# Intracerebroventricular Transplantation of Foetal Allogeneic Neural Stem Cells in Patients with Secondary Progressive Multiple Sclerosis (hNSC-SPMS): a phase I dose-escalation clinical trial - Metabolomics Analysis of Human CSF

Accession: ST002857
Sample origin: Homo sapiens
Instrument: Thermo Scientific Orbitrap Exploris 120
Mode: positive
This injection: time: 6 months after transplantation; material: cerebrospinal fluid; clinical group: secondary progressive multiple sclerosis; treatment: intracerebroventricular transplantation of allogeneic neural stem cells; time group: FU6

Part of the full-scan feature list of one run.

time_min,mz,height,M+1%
0.60,239.0164,1.1e5,-
0.60,413.8706,1.0e5,-
0.60,284.5808,1.0e5,-
0.60,79.5195,1.0e5,-
0.60,382.9286,9.4e4,-
0.60,221.9309,9.3e4,-
0.60,192.0618,9.0e4,-
0.60,303.0272,8.8e4,-
0.60,120.0129,7.8e4,-
0.60,111.0393,7.6e4,-
0.60,339.9672,7.3e4,-
0.60,353.9469,7.0e4,-
0.60,104.0305,6.9e4,-
0.60,221.6179,6.2e4,-
0.60,284.0285,6.2e4,-
0.60,86.0437,5.5e4,-
0.61,170.0411,7.0e5,-
0.61,139.5273,6.7e5,-
0.61,71.5307,6.0e5,-
0.61,261.0055,4.9e5,29
0.61,82.0395,4.7e5,-
0.61,119.0857,3.6e5,-
0.61,147.0251,3.5e5,-
0.61,200.9728,3.3e5,-
0.61,108.0734,3.1e5,-
0.61,121.0649,3.1e5,-
0.61,423.9549,2.9e5,-
0.61,255.9390,2.9e5,-
0.61,118.0351,2.9e5,-
0.61,109.5608,2.8e5,-
0.61,243.0536,2.7e5,49
0.61,156.0506,2.6e5,-
0.61,80.0344,2.6e5,-
0.61,156.0142,2.5e5,-
0.61,84.0345,2.4e5,-
0.61,309.9745,2.3e5,-
0.61,87.5344,2.2e5,-
0.61,82.0224,2.1e5,-
0.61,140.5260,2.0e5,-
0.61,129.0147,2.0e5,-
0.61,78.0370,1.9e5,-
0.61,122.5371,1.7e5,-
0.61,245.9947,1.7e5,-
0.61,273.9495,1.6e5,-
0.61,285.0225,1.5e5,-
0.61,286.0258,1.5e5,-
0.61,142.0349,1.4e5,-
0.61,80.5320,1.4e5,-
0.61,337.9696,1.3e5,-
0.61,242.9947,1.3e5,-
0.61,202.9706,1.3e5,-
0.61,184.9604,1.3e5,-
0.61,127.0029,1.2e5,-
0.61,161.0295,1.1e5,-
0.61,270.9459,1.1e5,-
0.61,260.0103,1.0e5,-
0.61,340.9167,9.9e4,-
0.61,147.5160,9.5e4,-
0.61,237.2213,9.4e4,-
0.61,256.0153,8.9e4,-
0.61,231.0351,8.6e4,-
0.61,69.0316,8.5e4,-
0.61,272.5723,8.3e4,-
0.61,125.5299,5.5e4,-
0.61,103.0533,6.8e5,-
0.61,168.0506,6.1e5,13
0.61,103.0545,5.3e5,-
0.61,95.5458,4.2e5,-
0.61,242.6232,2.0e5,-
0.61,97.0546,2.0e5,-
0.61,425.9526,2.0e5,37
0.61,195.0614,1.9e5,-
0.61,103.5607,1.6e5,-
0.61,116.5865,1.6e5,-
0.61,250.9605,1.5e5,-
0.61,92.5415,1.5e5,-
0.61,86.9928,1.4e5,-
0.61,128.5197,1.4e5,-
0.61,129.0178,1.2e5,-
0.61,165.0509,1.2e5,-
0.61,149.0449,1.1e5,-
0.61,113.5318,9.1e4,-
0.61,112.0564,8.9e4,-
0.61,161.9696,7.7e4,-
0.61,188.1282,7.4e4,-
0.61,299.0794,7.3e4,-
0.61,216.0004,7.0e4,-
0.62,127.0391,3.5e5,-
0.62,134.0450,2.3e5,-
0.62,167.0554,1.8e5,-
0.62,140.0277,1.6e5,-
0.62,355.9800,1.3e5,-
0.62,174.0247,1.3e5,-
0.62,249.9257,7.9e4,-
0.62,327.9852,7.6e4,-
0.62,68.9822,6.8e4,-
0.62,130.0864,3.3e5,-
0.62,286.9585,3.0e5,-
0.62,133.0972,2.1e5,-
0.62,87.0806,2.1e5,-
0.62,103.0392,1.6e5,-
0.62,304.9691,1.1e5,-
0.62,310.9753,9.8e4,-
0.62,404.9228,5.1e5,-
0.62,215.0876,1.1e5,-
0.63,522.8999,8.9e5,28
0.63,291.9765,5.2e5,-
0.63,250.9500,4.3e5,-
0.63,472.9105,3.3e5,-
0.63,177.9961,2.4e5,-
0.63,293.9741,1.4e5,-
0.63,610.8830,1.1e5,-
0.63,590.8874,7.3e5,36
0.63,658.8746,7.1e5,34
0.63,140.0683,6.3e5,-
0.63,681.3702,2.5e5,-
0.63,727.8641,2.5e5,74
0.63,426.9174,2.3e5,-
0.63,358.9297,1.9e5,-
0.63,829.3434,1.5e5,-
0.63,562.8925,1.5e5,-
0.63,864.8364,1.2e5,-
0.63,494.9051,1.2e5,-
0.63,284.9381,1.1e5,-
0.64,205.9577,5.0e5,-
0.64,782.8506,5.0e5,51
0.64,749.3578,2.6e5,-
0.64,470.8901,2.4e5,-
0.64,146.1652,2.4e5,-
0.64,646.8755,2.3e5,-
0.64,334.9152,2.1e5,-
0.64,722.8516,2.0e5,-
0.64,953.3208,1.6e5,-
0.64,674.8519,1.5e5,-
0.64,654.8645,1.4e5,-
0.64,606.8649,1.4e5,-
0.64,156.0421,1.3e5,-
0.64,590.3870,1.2e5,-
0.64,291.1931,1.2e5,-
0.64,810.8256,1.1e5,-
0.64,709.1672,1.1e5,-
0.64,253.9098,8.2e4,-
0.64,952.8194,9.1e5,35
0.64,356.9100,5.3e5,-
0.64,850.8376,4.8e5,59
0.64,714.8630,4.7e5,58
0.64,918.8253,3.8e5,53
0.64,293.2087,3.7e5,-
0.64,817.3455,3.2e5,32
0.64,152.9472,2.9e5,-
0.64,824.8326,2.4e5,-
0.64,885.3322,2.3e5,-
0.64,319.2245,1.9e5,-
0.64,892.8198,1.7e5,-
0.64,960.8074,1.5e5,-
0.64,878.8142,1.1e5,-
0.64,636.1484,9.3e4,-
0.64,277.2139,9.2e4,-
0.64,304.8948,8.9e4,-
0.64,131.9037,8.7e4,-
0.65,873.3339,8.9e5,56
0.65,726.3617,8.0e5,116
0.65,699.8544,7.8e5,-
0.65,633.1505,7.6e5,-
0.65,846.8257,7.3e5,-
0.65,692.3679,7.1e5,67
0.65,963.8166,7.0e5,-
0.65,767.8419,6.6e5,21
0.65,424.8972,6.3e5,-
0.65,560.8718,6.3e5,-
0.65,760.3553,6.3e5,86
0.65,733.8484,5.9e5,-
0.65,907.3280,5.8e5,163
0.65,828.3427,5.7e5,84
0.65,628.8592,5.7e5,-
0.65,862.3364,5.7e5,123
0.65,665.8610,5.5e5,-
0.65,869.8229,5.5e5,-
0.65,794.3490,5.4e5,131
0.65,492.8845,5.4e5,-
0.65,801.8351,5.2e5,-
0.65,696.8465,5.2e5,-
0.65,658.3741,4.7e5,-
0.65,835.8291,4.5e5,50
0.65,896.3301,4.2e5,94
0.65,903.8169,4.2e5,-
0.65,764.8337,4.2e5,-
0.65,930.3240,4.1e5,103
0.65,411.0938,3.4e5,-
0.65,631.8674,3.3e5,-
0.65,381.2976,3.2e5,-
0.65,948.8065,3.1e5,-
0.65,964.3176,2.9e5,-
0.65,832.8213,2.8e5,-
0.65,711.3527,2.7e5,124
0.65,858.8254,2.3e5,-
0.65,298.1874,2.3e5,-
0.65,900.8086,2.1e5,-
0.65,531.0142,2.0e5,-
0.65,597.8741,2.0e5,-
